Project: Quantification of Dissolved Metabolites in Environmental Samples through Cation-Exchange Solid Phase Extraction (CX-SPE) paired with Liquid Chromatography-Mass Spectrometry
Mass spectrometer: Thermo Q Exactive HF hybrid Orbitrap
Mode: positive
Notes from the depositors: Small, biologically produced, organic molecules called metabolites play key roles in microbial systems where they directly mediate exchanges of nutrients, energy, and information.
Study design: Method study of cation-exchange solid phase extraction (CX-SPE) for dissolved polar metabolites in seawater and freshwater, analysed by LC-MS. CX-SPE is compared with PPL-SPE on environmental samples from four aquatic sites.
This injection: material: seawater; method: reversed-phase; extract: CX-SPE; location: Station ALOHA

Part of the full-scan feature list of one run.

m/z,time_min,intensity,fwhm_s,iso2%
208.622,11.05,1.7e5,3,-
279.232,11.05,1.6e5,17,-
210.104,11.05,7.8e4,3,-
330.337,11.07,1.0e5,3,-
188.563,11.08,2.7e5,2,-
482.406,11.08,8.5e4,4,-
393.305,11.09,1.1e5,4,-
124.041,11.09,8.3e4,4,-
181.014,11.09,7.6e4,7,-
414.304,11.10,1.1e5,7,-
188.563,11.13,2.8e5,3,-
408.254,11.16,3.4e5,6,-
452.280,11.16,1.7e5,7,-
307.294,11.19,1.6e5,9,-
94.547,11.21,6.9e4,4,-
364.227,11.22,1.9e5,3,-
209.077,11.23,1.1e5,28,-
124.041,11.24,9.7e4,8,-
102.092,11.24,2.1e5,13,-
299.258,11.25,2.6e5,7,-
188.564,11.26,3.2e5,11,-
301.216,11.26,1.8e5,3,-
181.014,11.26,6.9e4,12,-
414.304,11.27,1.0e5,4,-
95.050,11.28,2.0e5,9,-
116.015,11.30,1.1e5,147,-
452.395,11.31,9.5e4,4,-
395.241,11.34,1.5e5,5,-
188.563,11.34,3.1e5,2,-
408.369,11.34,1.3e5,4,-
364.342,11.36,1.0e5,3,-
95.050,11.37,2.0e5,18,-
124.041,11.37,9.5e4,12,-
188.564,11.37,2.6e5,2,-
303.232,11.38,3.8e5,3,-
348.290,11.38,1.6e5,3,-
320.259,11.38,1.3e5,3,-
247.133,11.38,1.1e5,5,-
327.253,11.39,3.2e5,3,-
425.215,11.40,7.1e4,3,-
403.233,11.41,2.0e5,3,-
448.291,11.41,7.1e4,3,-
340.264,11.42,1.7e5,3,-
278.910,11.43,7.8e4,149,-
111.021,11.43,4.4e5,13,-
102.092,11.43,2.1e5,5,-
296.971,11.46,3.2e5,377,-
257.227,11.47,9.6e4,4,-
102.092,11.49,1.9e5,4,-
226.146,11.50,2.0e5,3,-
331.285,11.50,8.1e4,4,-
415.237,11.50,7.9e4,3,-
246.659,11.51,2.5e5,3,-
106.029,11.55,9.0e4,238,-
286.942,11.56,2.0e5,325,-
94.546,11.58,1.4e5,25,-
102.092,11.59,1.9e5,4,-
209.077,11.59,1.1e5,16,-
124.041,11.59,1.0e5,13,-
256.264,11.60,3.6e5,3,-
188.564,11.60,3.0e5,14,-
94.547,11.62,7.5e4,11,-
336.326,11.63,1.0e5,4,-
109.023,11.63,3.3e5,380,-
209.987,11.65,8.4e4,387,-
285.222,11.66,2.2e5,8,-
181.015,11.66,8.0e4,28,-
91.030,11.67,1.3e5,71,-
188.564,11.67,2.8e5,10,-
95.050,11.68,1.7e5,3,-
196.017,11.69,4.5e5,380,-
200.008,11.70,2.5e5,415,-
102.092,11.71,1.9e5,3,-
213.983,11.71,1.6e5,525,-
95.050,11.73,1.7e5,2,-
102.092,11.73,1.8e5,8,-
476.280,11.73,9.0e4,8,-
212.032,11.73,8.5e4,313,-
305.248,11.75,1.2e5,5,-
188.563,11.79,2.7e5,3,-
181.048,11.79,1.5e5,302,-
480.158,11.80,1.4e5,3,21
463.131,11.80,1.6e5,2,19
94.546,11.80,1.1e5,12,-
485.113,11.80,8.3e4,2,-
124.041,11.82,8.4e4,9,-
283.263,11.83,3.8e5,3,-
265.253,11.83,8.5e4,3,-
420.290,11.84,9.0e4,4,-
188.563,11.85,2.7e5,7,-
95.050,11.86,1.7e5,22,-
171.138,11.89,2.6e5,3,-
403.306,11.89,1.9e5,3,-
448.364,11.89,1.5e5,3,-
91.030,11.91,1.2e5,6,-
124.041,11.91,8.9e4,14,-
102.092,11.92,2.1e5,6,-
282.279,11.94,3.2e5,4,-
352.321,11.97,1.6e5,4,-
270.279,11.97,1.3e5,5,-
326.306,11.99,8.8e4,3,-
188.563,11.99,2.7e5,8,-
216.096,12.00,1.2e5,9,-
102.092,12.01,1.9e5,5,-
377.248,12.01,1.6e5,3,-
353.121,12.03,8.0e4,3,-
124.544,12.04,4.4e5,391,-
423.243,12.04,8.1e4,3,-
123.551,12.06,1.1e5,73,-
451.275,12.07,1.4e5,5,-
225.030,12.08,1.9e5,431,-
110.522,12.09,4.5e5,387,-
310.311,12.10,8.7e4,11,-
356.316,12.11,1.0e5,3,-
260.675,12.12,3.2e5,3,-
95.050,12.12,1.4e5,4,-
359.316,12.12,1.3e5,3,-
443.268,12.12,1.0e5,3,-
367.246,12.12,8.0e4,3,-
240.162,12.12,3.1e5,3,-
188.563,12.13,2.4e5,4,-
124.041,12.13,8.3e4,8,-
479.096,12.15,1.6e5,10,-
141.014,12.16,9.6e4,299,-
308.295,12.21,1.1e5,8,-
102.092,12.21,1.9e5,17,-
354.337,12.22,1.4e5,6,-
520.312,12.23,7.1e4,6,-
95.050,12.24,1.6e5,11,-
114.559,12.26,9.7e4,139,-
271.275,12.27,3.8e5,3,-
428.199,12.27,7.4e4,3,-
505.322,12.27,7.3e4,3,-
451.275,12.27,4.4e5,3,6
423.243,12.27,1.2e5,3,-
427.369,12.28,1.1e5,3,-
124.041,12.30,8.3e4,5,-
479.096,12.33,2.1e5,5,15
94.546,12.33,1.3e5,8,-
181.015,12.34,9.0e4,38,-
124.041,12.35,8.4e4,7,-
310.311,12.39,4.3e5,3,-
188.563,12.40,2.3e5,2,-
102.092,12.41,1.9e5,13,-
95.050,12.41,1.4e5,9,-
124.041,12.48,7.8e4,6,-
123.545,12.49,1.4e5,294,-
462.343,12.51,8.7e4,4,-
554.177,12.53,2.3e5,2,18
181.015,12.54,1.0e5,22,-
236.172,12.54,8.2e4,3,-
130.533,12.54,2.0e5,246,-
91.030,12.58,1.5e5,33,-
95.050,12.58,1.4e5,18,-
405.279,12.59,1.1e5,3,-
431.385,12.59,1.6e5,3,-
408.309,12.59,8.6e4,3,-
288.939,12.59,7.9e4,76,-
226.180,12.60,2.6e5,3,-
209.154,12.60,1.2e5,3,-
188.564,12.62,2.2e5,5,-
124.041,12.62,9.3e4,6,-
298.311,12.62,1.2e5,5,-
384.326,12.63,3.4e5,3,-
102.092,12.64,1.9e5,10,-
508.422,12.65,1.4e5,3,-
336.326,12.65,1.5e5,4,-
188.564,12.67,2.1e5,4,-
324.326,12.68,7.4e4,4,-
124.041,12.68,7.8e4,6,-
395.277,12.70,3.8e5,3,-
188.563,12.70,1.9e5,1,-
390.322,12.70,8.1e4,3,-
283.263,12.70,6.9e4,5,-
198.185,12.71,7.7e4,4,-
464.395,12.72,2.3e5,3,-
431.385,12.72,2.0e5,3,-
209.154,12.72,1.2e5,4,-
408.309,12.72,1.0e5,4,-
244.191,12.73,3.5e5,3,-
226.180,12.73,3.0e5,4,-
384.348,12.73,1.2e5,3,-
326.378,12.74,1.2e5,9,-
339.345,12.74,1.8e5,16,-
410.363,12.75,8.9e4,4,-
124.041,12.77,7.0e4,5,-
188.564,12.77,2.5e5,7,-
193.974,12.78,8.9e4,373,-
420.369,12.80,2.5e5,3,-
102.092,12.80,1.8e5,8,-
534.437,12.80,7.8e4,3,-
102.092,12.82,1.9e5,7,-
91.030,12.85,1.3e5,2,-
188.563,12.87,2.3e5,4,-
490.411,12.87,1.4e5,3,-
386.342,12.88,3.1e5,4,-
378.222,12.88,1.0e5,4,-
124.041,12.89,8.1e4,8,-
468.442,12.91,6.8e4,4,-
181.015,12.92,1.1e5,11,-
371.316,12.93,1.4e5,3,-
421.293,12.93,2.4e5,4,-
326.378,12.93,1.7e5,4,-
416.338,12.93,1.1e5,3,-
446.385,12.95,1.4e5,3,-
124.042,12.95,7.1e4,5,-
138.995,12.95,1.8e5,390,-
91.030,12.96,1.3e5,6,-
188.564,12.97,2.1e5,6,-
102.092,12.98,1.9e5,7,-
94.546,12.98,1.3e5,2,-
91.030,13.00,1.4e5,3,-
188.564,13.02,2.2e5,8,-
91.030,13.03,1.4e5,2,-
167.549,13.03,9.2e4,37,-
102.092,13.05,1.8e5,2,-
510.280,13.06,2.5e5,3,10
555.338,13.06,9.0e4,3,-
122.060,13.06,1.9e5,832,-
209.077,13.06,1.1e5,65,-
527.306,13.06,8.5e4,3,-
224.012,13.07,1.4e5,246,-
130.522,13.07,7.9e4,25,-
143.060,13.07,2.5e5,192,-
383.400,13.08,1.4e5,4,-
181.015,13.08,1.2e5,11,-
237.661,13.08,1.1e5,3,-
321.315,13.09,4.1e5,3,-
422.295,13.09,2.2e5,3,-
91.030,13.09,1.6e5,6,-
463.321,13.09,1.2e5,3,-
113.036,13.09,8.5e4,9,-
102.092,13.09,2.0e5,2,-
95.050,13.09,1.3e5,32,-
216.096,13.09,1.2e5,65,-
360.324,13.09,1.0e5,4,-
282.279,13.09,7.1e4,6,-
111.541,13.10,2.3e5,45,-
413.266,13.10,1.9e5,3,-
436.343,13.10,1.5e5,3,-
222.496,13.11,8.3e4,9,-
123.046,13.11,3.0e5,367,-
105.045,13.11,1.1e5,311,-
392.238,13.12,2.2e5,3,-
628.195,13.14,1.4e5,3,31
124.041,13.14,7.6e4,12,-
102.092,13.16,2.0e5,5,-
188.564,13.17,2.1e5,15,-
216.097,13.17,1.0e5,151,-
111.522,13.17,6.8e4,8,-
91.030,13.18,1.4e5,7,-
423.308,13.21,1.9e5,3,-
492.426,13.22,9.3e4,3,-
352.358,13.23,7.3e4,7,-
181.014,13.23,1.1e5,6,-
94.546,13.25,1.1e5,25,-
448.400,13.31,7.0e4,2,-
91.030,13.36,1.8e5,6,-
91.030,13.38,1.5e5,2,-
91.030,13.44,1.5e5,12,-
188.563,13.45,1.8e5,6,-
419.316,13.48,1.5e5,9,-
94.547,13.49,8.2e4,12,-
188.564,13.51,1.8e5,14,-
95.050,13.51,1.1e5,21,-
91.030,13.62,1.3e5,2,-
433.332,13.67,8.8e4,6,-
702.214,13.67,1.1e5,3,35
205.017,13.69,1.8e5,221,-
215.090,13.72,1.4e5,39,-
368.154,13.74,1.1e5,3,-
95.050,13.80,9.8e4,7,-
188.564,13.83,1.7e5,11,-
447.347,13.86,8.0e4,7,-
553.391,13.88,1.1e5,3,-
576.466,13.88,8.3e4,3,-
91.030,13.89,1.5e5,20,-
184.986,13.95,6.8e4,211,-
188.564,13.97,1.6e5,6,-
141.984,13.97,7.7e4,206,-
91.030,13.98,1.3e5,4,-
368.389,13.98,1.2e5,3,-
188.564,14.00,1.3e5,6,-
670.468,14.03,8.8e4,2,-
94.546,14.04,8.8e4,54,-
91.030,14.10,1.4e5,4,-
139.988,14.13,2.0e5,285,-
188.564,14.13,1.2e5,37,-
776.233,14.13,8.6e4,3,49
564.430,14.16,1.1e5,2,-
484.473,14.19,1.6e5,4,-
215.090,14.19,1.3e5,125,-
216.940,14.19,1.0e5,247,-
536.166,14.26,3.7e5,3,23
91.030,14.29,1.4e5,6,-
383.444,14.31,3.5e5,12,-
132.531,14.31,1.9e5,204,-
91.030,14.40,1.3e5,6,-
559.518,14.42,2.4e5,4,-
582.594,14.42,1.4e5,3,-
112.018,14.43,2.6e5,230,-
91.030,14.45,1.4e5,3,-
91.030,14.48,1.4e5,3,-
91.030,14.53,1.3e5,2,-
850.252,14.53,7.7e4,2,-
851.252,14.53,7.0e4,2,40
91.030,14.57,1.3e5,2,-
91.030,14.59,1.2e5,1,-
181.015,14.60,1.4e5,155,-
318.210,14.61,2.4e5,3,-
553.370,14.61,1.3e5,3,-
316.155,14.63,8.0e4,314,-
91.030,14.70,1.4e5,2,-
610.185,14.72,3.2e5,3,33
91.030,14.75,1.4e5,1,-
587.549,14.78,2.3e5,3,-
610.625,14.78,1.3e5,4,-
132.048,14.78,1.3e5,366,-
91.030,14.79,1.3e5,3,-
214.943,14.80,1.4e5,266,-
210.113,14.80,1.2e5,315,-
91.030,14.83,1.4e5,1,-
91.030,14.85,1.3e5,2,-
412.744,14.87,1.0e5,2,-
685.436,14.87,3.7e5,3,11
207.018,14.88,7.4e4,130,-
91.030,14.89,1.3e5,3,-
132.102,14.90,2.1e5,370,-
231.875,15.09,1.0e5,170,-
593.599,15.10,2.3e5,4,-
684.204,15.12,1.9e5,3,39
91.030,15.16,1.3e5,67,-
679.432,15.16,1.3e5,3,-
264.160,15.27,1.3e5,310,-
647.460,15.29,4.1e5,4,12
233.872,15.29,9.3e4,161,-
110.522,15.41,1.0e5,8,-
209.108,15.43,1.7e5,326,-
152.107,15.49,2.5e5,400,-
447.347,15.49,1.0e5,2,-
758.223,15.50,7.4e4,3,51
107.050,15.61,4.4e5,504,-
447.348,15.61,1.1e5,1,-
447.348,15.64,8.0e4,1,-
155.154,15.66,2.6e5,373,-
101.116,15.67,3.2e5,384,-
568.567,15.81,2.9e5,7,6
91.030,16.16,1.0e5,63,-
181.012,16.27,6.9e4,81,-
223.989,16.36,2.4e5,683,-
233.201,16.38,7.1e4,330,-
824.771,16.78,1.1e5,18,-
415.212,16.84,1.1e5,263,-
162.907,16.90,9.7e4,107,-
241.173,17.05,8.9e4,168,-
268.064,17.05,7.1e4,278,-
432.239,17.06,1.1e5,210,-
852.802,17.06,1.1e5,23,-
214.180,17.06,1.0e5,189,-
229.068,17.09,2.1e5,238,-
187.127,17.18,3.0e5,348,-
283.135,17.26,6.8e4,126,-
250.178,17.29,1.2e5,117,-
228.084,17.34,1.5e5,154,-
97.084,17.34,7.5e4,93,-
260.150,17.37,3.7e5,234,-
146.980,17.72,2.3e5,251,-
136.022,17.83,2.5e5,30,-
365.230,17.86,8.2e4,73,-
397.090,17.87,9.6e4,79,-
392.134,17.87,7.7e4,145,-
233.111,17.88,9.0e4,250,-
455.095,17.88,6.9e4,75,-
214.122,17.91,7.5e4,168,-
395.241,17.93,8.6e4,77,-
437.215,17.93,8.1e4,64,-
122.097,17.95,3.8e5,197,-
108.081,17.95,2.0e5,176,-
200.147,17.95,1.4e5,167,-
94.066,17.95,4.2e5,184,-
179.129,17.97,4.2e5,1,-
114.092,17.97,3.6e5,2,-
124.063,17.97,2.8e5,2,-
182.165,17.97,2.8e5,2,-
131.118,17.97,2.8e5,1,-
191.129,17.97,2.4e5,2,-
137.107,17.97,2.3e5,2,-
171.124,17.97,2.2e5,1,-
233.151,17.97,2.1e5,1,-
220.156,17.97,2.0e5,1,-
182.129,17.97,1.9e5,1,-
117.103,17.97,1.9e5,2,-
168.150,17.97,1.8e5,2,-
183.161,17.97,1.8e5,2,-
221.176,17.97,1.7e5,1,-
218.140,17.97,1.6e5,2,-
144.113,17.97,1.5e5,1,-
158.129,17.97,1.5e5,1,-
236.114,17.97,1.5e5,1,-
192.088,17.97,1.3e5,1,-
